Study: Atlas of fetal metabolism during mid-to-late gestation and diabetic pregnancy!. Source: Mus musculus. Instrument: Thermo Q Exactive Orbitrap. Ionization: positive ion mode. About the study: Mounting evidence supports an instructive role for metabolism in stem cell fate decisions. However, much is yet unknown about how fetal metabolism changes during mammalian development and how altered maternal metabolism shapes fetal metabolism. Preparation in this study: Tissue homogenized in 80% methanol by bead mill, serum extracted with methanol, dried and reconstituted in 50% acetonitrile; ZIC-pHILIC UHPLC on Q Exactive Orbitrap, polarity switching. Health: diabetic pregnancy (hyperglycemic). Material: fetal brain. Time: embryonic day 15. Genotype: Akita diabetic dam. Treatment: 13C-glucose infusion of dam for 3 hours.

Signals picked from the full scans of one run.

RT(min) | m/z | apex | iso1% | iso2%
9.14 | 212.173 | 9.0e4 | - | -
9.14 | 203.020 | 7.9e4 | - | -
9.14 | 279.066 | 6.9e4 | - | -
9.14 | 618.197 | 6.7e4 | - | -
9.14 | 202.976 | 6.6e4 | - | -
9.14 | 203.042 | 5.9e4 | - | -
9.14 | 249.046 | 5.7e4 | - | -
9.14 | 228.122 | 5.0e4 | - | -
9.14 | 212.136 | 4.8e4 | - | -
9.14 | 279.685 | 4.6e4 | - | -
9.14 | 333.085 | 4.6e4 | - | -
9.14 | 706.224 | 4.4e4 | - | -
9.14 | 132.102 | 4.4e4 | - | -
9.14 | 386.145 | 4.1e4 | - | -
9.14 | 308.031 | 3.9e4 | - | -
9.14 | 152.070 | 3.7e4 | - | -
9.14 | 203.126 | 3.6e4 | - | -
9.14 | 181.070 | 3.4e4 | - | -
9.14 | 351.186 | 3.4e4 | - | -
9.14 | 307.947 | 3.2e4 | - | -
9.14 | 287.032 | 3.2e4 | - | -
9.14 | 469.048 | 3.1e4 | - | -
9.14 | 304.059 | 2.8e4 | - | -
9.14 | 244.118 | 2.7e4 | - | -
9.14 | 142.086 | 2.5e4 | - | -
9.14 | 216.062 | 2.4e4 | - | -
9.14 | 281.029 | 2.2e4 | - | -
9.14 | 336.893 | 2.0e4 | - | -
9.14 | 332.052 | 2.0e4 | - | -
9.14 | 512.947 | 2.0e4 | - | -
9.14 | 262.091 | 1.5e4 | - | -
9.19 | 283.018 | 2.0e5 | 27 | 26
9.19 | 126.102 | 2.0e5 | 7 | -
9.19 | 212.084 | 1.8e5 | - | -
9.19 | 267.056 | 1.3e5 | - | -
9.19 | 246.036 | 7.3e4 | - | -
9.19 | 618.072 | 7.0e4 | - | -
9.19 | 706.080 | 6.4e4 | - | -
9.19 | 281.072 | 6.3e4 | - | -
9.19 | 265.049 | 5.6e4 | - | -
